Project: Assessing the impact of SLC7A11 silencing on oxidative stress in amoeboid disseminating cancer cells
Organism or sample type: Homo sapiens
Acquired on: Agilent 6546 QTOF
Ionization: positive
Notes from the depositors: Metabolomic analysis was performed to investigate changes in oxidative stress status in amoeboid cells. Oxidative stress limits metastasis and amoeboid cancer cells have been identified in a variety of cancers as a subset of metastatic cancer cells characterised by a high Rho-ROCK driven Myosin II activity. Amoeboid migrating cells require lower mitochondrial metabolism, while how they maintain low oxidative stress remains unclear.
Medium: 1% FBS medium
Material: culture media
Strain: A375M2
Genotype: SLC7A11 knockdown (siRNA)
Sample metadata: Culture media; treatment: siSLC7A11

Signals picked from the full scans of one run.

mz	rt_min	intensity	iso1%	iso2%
1052.543	10.73	1.7e4	117	-
493.037	10.73	1.7e4	-	-
170.108	10.73	1.6e4	-	-
141.064	10.73	1.6e4	-	-
922.345	10.73	1.5e4	49	-
650.228	10.73	1.5e4	40	-
944.326	10.73	1.5e4	46	-
842.168	10.73	1.4e4	34	-
749.174	10.73	1.3e4	-	-
1228.451	10.73	1.2e4	79	50
138.090	10.73	1.1e4	-	-
211.385	10.73	1.1e4	-	-
425.156	10.73	1.1e4	-	-
1391.603	10.73	1.1e4	79	-
1522.554	10.73	1.1e4	73	47
100.038	10.73	1.0e4	-	-
455.078	10.73	1.0e4	-	-
1250.447	10.73	9.4e3	-	-
176.064	10.73	9.2e3	-	-
211.402	10.73	8.8e3	-	-
1123.441	10.73	8.4e3	-	-
211.420	10.73	8.4e3	-	-
432.056	10.73	7.7e3	-	-
771.156	10.73	7.6e3	-	-
1401.563	10.73	7.3e3	-	-
765.141	10.73	7.3e3	-	-
864.150	10.73	7.0e3	-	-
845.320	10.73	7.0e3	-	-
165.062	10.73	6.9e3	-	-
100.075	10.73	6.7e3	-	-
535.272	10.73	6.5e3	-	-
115.085	10.73	6.2e3	-	-
457.067	10.73	6.2e3	-	-
886.128	10.73	6.2e3	-	-
212.035	10.74	3.1e4	13	-
672.220	10.74	2.6e4	36	-
688.188	10.74	2.0e4	29	-
833.464	10.74	1.4e4	-	-
296.157	10.74	1.3e4	-	-
100.020	10.74	1.1e4	-	-
249.089	10.74	1.1e4	-	-
341.099	10.74	1.1e4	-	-
265.113	10.74	1.0e4	-	-
809.175	10.74	1.0e4	58	-
374.165	10.74	9.5e3	-	-
356.118	10.74	9.3e3	-	-
803.159	10.74	8.9e3	-	-
1081.278	10.74	8.7e3	-	-
337.080	10.74	8.6e3	-	-
1053.543	10.74	8.1e3	-	-
156.092	10.74	7.7e3	-	-
1058.038	10.74	7.5e3	101	-
880.113	10.74	7.4e3	-	-
1053.308	10.74	7.3e3	-	-
113.004	10.76	2.8e4	-	-
383.167	10.76	1.4e4	-	-
136.074	10.76	9.9e3	-	-
761.989	10.76	8.5e3	-	-
570.051	10.76	7.5e3	-	-
447.137	10.76	7.3e3	-	-
1084.058	10.78	1.4e4	-	-
531.214	10.78	1.0e4	-	-
428.226	10.78	7.5e3	-	-
370.217	10.78	6.7e3	-	-
410.067	10.79	4.8e4	-	-
348.235	10.79	1.8e4	29	-
867.447	10.79	1.2e4	-	-
377.041	10.79	1.1e4	-	-
867.647	10.79	1.1e4	-	-
393.007	10.79	1.1e4	-	-
1083.806	10.79	8.8e3	120	-
265.103	10.79	8.6e3	-	-
261.019	10.79	7.7e3	-	-
399.024	10.79	7.7e3	-	-
461.232	10.79	6.3e3	-	-
1089.296	10.79	6.2e3	-	-
341.117	10.81	3.7e4	-	-
260.183	10.81	3.3e4	-	-
396.149	10.81	3.2e4	22	-
328.111	10.81	3.2e4	-	-
363.099	10.81	2.6e4	-	-
197.007	10.81	1.9e4	-	-
789.240	10.81	1.8e4	-	-
328.120	10.81	1.8e4	-	-
273.088	10.81	1.7e4	-	-
765.210	10.81	1.6e4	-	-
509.147	10.81	1.5e4	-	-
1084.048	10.81	1.1e4	75	-
274.094	10.81	9.7e3	-	-
867.847	10.81	9.3e3	-	-
206.050	10.81	8.7e3	-	-
764.117	10.81	8.1e3	-	-
788.195	10.81	7.4e3	-	-
708.213	10.83	3.6e4	35	-
537.146	10.83	2.6e4	29	-
251.100	10.83	8.2e3	-	-
497.154	10.83	7.1e3	-	-
456.176	10.89	7.5e3	-	-
183.147	10.91	2.6e4	-	-
701.486	10.91	1.4e4	-	-
296.157	10.91	1.0e4	-	-
471.054	10.91	8.1e3	-	-
138.090	10.91	7.7e3	-	-
300.334	10.91	6.4e3	-	-
112.111	10.93	2.5e4	-	-
113.069	10.93	2.2e4	-	-
551.232	10.93	2.2e4	-	-
169.131	10.93	1.9e4	-	-
125.069	10.93	1.7e4	-	-
183.111	10.93	1.1e4	-	-
295.093	10.93	1.0e4	-	-
141.064	10.93	8.4e3	-	-
1698.523	10.94	6.8e3	-	-
201.067	10.98	1.2e4	-	-
212.035	10.98	1.1e4	-	-
113.004	10.98	1.0e4	-	-
410.068	10.98	9.3e3	-	-
128.069	10.98	8.2e3	-	-
554.100	10.99	4.9e4	25	-
348.112	10.99	1.8e4	-	-
532.119	10.99	1.5e4	-	-
345.138	10.99	1.1e4	-	-
497.153	10.99	7.9e3	-	-
202.051	10.99	7.1e3	-	-
537.146	11.01	1.8e4	-	-
304.208	11.03	1.1e4	-	-
362.592	11.04	6.2e3	-	-
408.115	11.06	1.5e4	-	-
386.134	11.08	1.9e4	-	-
181.095	11.08	1.3e4	-	-
561.183	11.09	9.5e3	-	-
456.173	11.09	8.5e3	-	-
841.642	11.09	7.0e3	-	-
1051.055	11.09	6.6e3	-	-
336.187	11.11	3.6e4	-	-
214.915	11.11	3.2e4	-	-
290.070	11.11	3.0e4	-	-
841.234	11.11	1.6e4	-	-
440.143	11.11	1.5e4	-	-
841.037	11.11	1.2e4	-	-
841.436	11.11	1.2e4	-	-
1051.040	11.11	1.2e4	131	-
431.141	11.11	1.1e4	-	-
1056.545	11.11	7.4e3	101	-
1057.030	11.11	6.3e3	-	-
841.834	11.11	6.3e3	-	-
1051.292	11.13	1.3e4	75	-
1056.787	11.13	8.9e3	-	-
470.094	11.13	7.5e3	-	-
841.630	11.13	6.9e3	-	-
476.106	11.13	6.9e3	-	-
158.958	11.14	1.1e4	-	-
357.059	11.14	8.3e3	-	-
102.924	11.14	7.9e3	-	-
198.950	11.14	7.7e3	-	-
116.940	11.14	7.5e3	-	-
841.025	11.14	6.5e3	-	-
196.905	11.16	2.9e4	-	-
273.164	11.16	1.9e4	-	-
356.062	11.18	3.6e4	-	-
273.087	11.18	1.9e4	-	-
118.919	11.18	1.8e4	-	-
399.022	11.18	1.2e4	-	-
318.138	11.19	3.4e4	19	-
197.006	11.19	1.9e4	-	-
393.006	11.19	1.7e4	33	-
304.208	11.19	1.2e4	-	-
555.140	11.19	7.4e3	-	-
1082.548	11.19	7.3e3	-	-
236.897	11.19	6.5e3	-	-
377.040	11.21	1.1e4	-	-
120.079	11.21	1.0e4	-	-
274.093	11.21	9.9e3	-	-
357.056	11.21	8.6e3	-	-
261.018	11.21	8.2e3	-	-
606.251	11.23	1.2e4	-	-
889.233	11.23	1.2e4	48	-
374.109	11.24	3.0e4	-	-
353.086	11.24	2.8e4	26	-
628.233	11.24	8.3e3	-	-
158.056	11.24	7.9e3	-	-
213.066	11.24	6.2e3	-	-
235.105	11.26	2.8e4	-	-
257.086	11.26	2.7e4	-	-
159.089	11.26	2.4e4	-	-
203.079	11.26	2.2e4	-	-
199.081	11.26	2.0e4	-	-
567.020	11.26	1.7e4	-	-
176.068	11.26	1.7e4	-	-
239.076	11.26	1.5e4	-	-
178.084	11.26	1.3e4	-	-
145.076	11.26	1.2e4	-	-
139.085	11.26	1.2e4	-	-
273.051	11.26	1.1e4	-	-
397.075	11.26	1.1e4	-	-
176.092	11.26	1.1e4	-	-
137.040	11.26	1.1e4	-	-
230.138	11.26	1.0e4	-	-
655.185	11.26	8.4e3	-	-
329.058	11.26	8.3e3	-	-
289.097	11.26	7.4e3	-	-
157.095	11.26	7.4e3	-	-
523.031	11.26	7.0e3	-	-
163.004	11.26	7.0e3	-	-
617.239	11.28	4.4e4	40	-
705.216	11.28	4.3e4	36	-
116.069	11.28	4.3e4	-	-
231.146	11.28	3.7e4	16	-
661.227	11.28	2.8e4	37	-
220.040	11.28	2.7e4	-	-
104.051	11.28	2.6e4	-	-
292.096	11.28	2.4e4	-	-
743.164	11.28	2.3e4	39	-
111.090	11.28	2.2e4	-	-
194.078	11.28	2.1e4	-	-
112.020	11.28	2.1e4	-	-
391.066	11.28	2.0e4	-	-
202.029	11.28	1.9e4	-	-
162.089	11.28	1.8e4	-	-
307.106	11.28	1.8e4	-	-
235.072	11.28	1.7e4	-	-
194.061	11.28	1.7e4	-	-
291.112	11.28	1.7e4	-	-
192.045	11.28	1.6e4	-	-
218.045	11.28	1.4e4	-	-
229.130	11.28	1.4e4	-	-
699.174	11.28	1.3e4	-	-
142.030	11.28	1.3e4	-	-
919.125	11.28	1.1e4	-	-
234.109	11.28	9.3e3	-	-
1095.269	11.28	8.9e3	-	-
113.106	11.28	7.9e3	-	-
749.179	11.28	7.9e3	-	-
147.024	11.28	7.9e3	-	-
974.924	11.28	7.6e3	-	-
172.040	11.28	7.6e3	-	-
269.093	11.28	7.0e3	-	-
103.053	11.29	1.2e4	-	-
216.060	11.29	1.1e4	-	-
213.097	11.29	1.0e4	-	-
301.114	11.29	7.6e3	-	-
117.065	11.29	7.2e3	-	-
130.063	11.31	3.6e4	-	-
115.052	11.31	3.2e4	-	-
142.063	11.31	2.1e4	-	-
978.280	11.31	1.6e4	-	-
913.129	11.31	1.4e4	-	-
913.063	11.31	1.2e4	-	-
1053.453	11.31	1.1e4	-	-
1053.220	11.31	1.1e4	-	-
978.066	11.31	8.0e3	-	-
143.071	11.33	4.0e4	-	-
117.055	11.33	3.1e4	-	-
170.058	11.33	2.3e4	-	-
978.350	11.33	1.2e4	-	-
912.993	11.33	8.2e3	-	-
131.047	11.53	7.5e3	-	-
330.140	11.54	4.0e4	18	-
352.122	11.54	3.6e4	-	-
132.079	11.54	3.5e4	-	-
130.063	11.54	3.3e4	-	-
146.058	11.54	3.1e4	-	-
103.053	11.54	3.1e4	-	-
158.082	11.54	2.8e4	-	-
146.094	11.54	2.0e4	-	-
144.079	11.54	1.9e4	-	-
104.048	11.54	1.8e4	-	-
126.053	11.54	1.7e4	-	-
117.056	11.54	1.6e4	-	-
107.048	11.54	1.3e4	-	-
172.073	11.54	1.0e4	-	-
143.071	11.54	1.0e4	-	-
263.136	11.54	8.2e3	-	-
115.053	11.54	8.1e3	-	-
313.112	11.56	8.6e3	-	-
170.058	11.56	6.9e3	-	-
243.084	11.69	1.3e4	-	-
791.574	11.76	6.3e3	-	-
211.141	11.78	9.5e3	-	-
214.915	11.85	7.7e3	-	-
273.087	11.88	1.5e4	-	-
131.047	12.01	1.4e4	-	-
128.060	12.01	1.2e4	-	-
144.078	12.01	1.2e4	-	-
603.224	12.01	1.0e4	-	-
129.068	12.03	3.7e4	-	-
117.055	12.03	3.2e4	-	-
172.073	12.03	2.9e4	-	-
107.047	12.03	2.3e4	-	-
619.198	12.03	2.2e4	37	-
217.130	12.03	2.0e4	-	-
203.115	12.03	1.9e4	-	-
909.320	12.03	1.7e4	-	-
937.317	12.03	1.6e4	-	-
263.135	12.03	1.6e4	-	-
105.043	12.03	1.5e4	-	-
505.037	12.03	1.5e4	-	-
192.098	12.03	1.3e4	-	-
102.044	12.03	1.2e4	-	-
647.196	12.03	1.1e4	-	-
130.070	12.03	1.1e4	-	-
329.077	12.03	9.0e3	-	-
105.068	12.03	8.0e3	-	-
1568.942	12.05	6.6e3	-	-
331.204	12.15	7.2e3	-	-
399.193	12.31	9.8e3	-	-
196.904	12.33	7.9e3	-	-
274.087	12.43	7.9e3	-	-
201.065	12.46	6.2e3	-	-
663.170	12.48	3.0e4	38	16
482.155	12.50	2.7e4	24	-
307.094	12.50	1.7e4	-	-
657.224	12.53	1.4e4	-	-
482.155	12.83	3.2e4	32	-
307.094	12.83	1.7e4	-	-
1221.910	12.88	1.6e4	-	-
1072.403	12.88	1.4e4	-	-
1227.754	12.88	1.0e4	-	-
1074.526	12.88	9.6e3	-	-
1070.145	12.88	8.8e3	-	-
1425.394	12.88	8.3e3	77	-
1225.890	12.88	8.3e3	-	-
1074.408	12.88	7.7e3	-	-
1425.919	12.88	6.7e3	166	-
1228.171	12.88	6.6e3	-	-
1222.035	12.90	4.1e4	35	-
1222.341	12.90	4.0e4	-	-
1069.656	12.90	3.9e4	-	-
1069.533	12.90	3.7e4	-	-
1069.407	12.90	3.0e4	93	-
1069.281	12.90	2.1e4	139	-
950.808	12.90	1.9e4	-	-
950.696	12.90	1.7e4	109	-
1070.159	12.90	1.5e4	-	-
1425.364	12.90	1.4e4	205	-
1225.607	12.90	1.4e4	-	-
1225.458	12.90	1.4e4	-	-
951.145	12.90	1.4e4	-	-
1429.554	12.90	1.2e4	-	-
1429.880	12.90	1.1e4	-	-
1227.455	12.90	9.5e3	-	-
1225.177	12.90	9.1e3	-	-
1069.686	12.90	9.0e3	213	-
1227.887	12.90	8.8e3	-	-
1426.531	12.90	8.8e3	-	-
1429.196	12.90	8.7e3	121	-
1429.022	12.90	8.5e3	99	-
1425.206	12.90	8.4e3	276	-
953.250	12.90	7.0e3	-	-
1432.862	12.90	6.3e3	-	-
1222.608	12.91	3.4e4	-	-
1221.890	12.91	2.9e4	57	-
1222.749	12.91	2.4e4	-	-
291.115	12.91	2.0e4	-	-
1426.201	12.91	1.9e4	-	-
1425.376	12.91	1.9e4	156	-
1429.211	12.91	1.3e4	-	-
1225.316	12.91	1.3e4	-	-
950.587	12.91	1.3e4	158	-
1221.758	12.91	1.2e4	-	-
1221.729	12.91	1.1e4	-	-
1072.528	12.91	8.9e3	-	-
1225.028	12.91	8.2e3	-	-
1225.753	12.91	7.9e3	-	-
1222.507	12.91	7.5e3	-	-
1455.375	12.91	7.3e3	-	-
1429.861	12.91	7.1e3	-	-
1429.046	12.91	6.8e3	151	-
1074.149	12.91	6.7e3	-	-
1227.873	12.91	6.5e3	-	-
1425.726	12.93	1.7e4	-	-
1426.358	12.93	1.0e4	-	-
1221.743	12.93	9.7e3	-	-
217.060	12.95	1.2e4	-	-
1455.349	12.95	6.4e3	-	-
583.212	12.95	6.4e3	-	-
230.044	12.96	2.6e4	-	-
201.066	12.96	2.5e4	-	-
1183.302	12.96	2.5e4	72	42
619.117	12.96	2.4e4	36	-
304.091	12.96	1.5e4	-	-
1446.367	12.96	8.4e3	148	-
625.126	12.96	6.9e3	-	-
126.052	12.96	6.7e3	-	-
114.035	12.98	2.7e4	-	-
1240.185	12.98	1.5e4	-	-
158.024	12.98	1.3e4	-	-
176.067	12.98	1.2e4	-	-
1085.417	12.98	1.1e4	-	-
1085.159	12.98	1.0e4	-	-
1240.468	12.98	9.2e3	-	-
1085.173	12.98	8.6e3	-	-
1085.539	12.98	8.3e3	-	-
1240.598	12.98	7.4e3	-	-
1199.261	12.98	7.3e3	-	-
1446.728	12.98	6.3e3	89	-
1240.041	13.00	1.4e4	-	-
1161.320	13.00	1.2e4	61	40
1085.293	13.00	1.1e4	-	-
1446.542	13.00	9.1e3	136	-
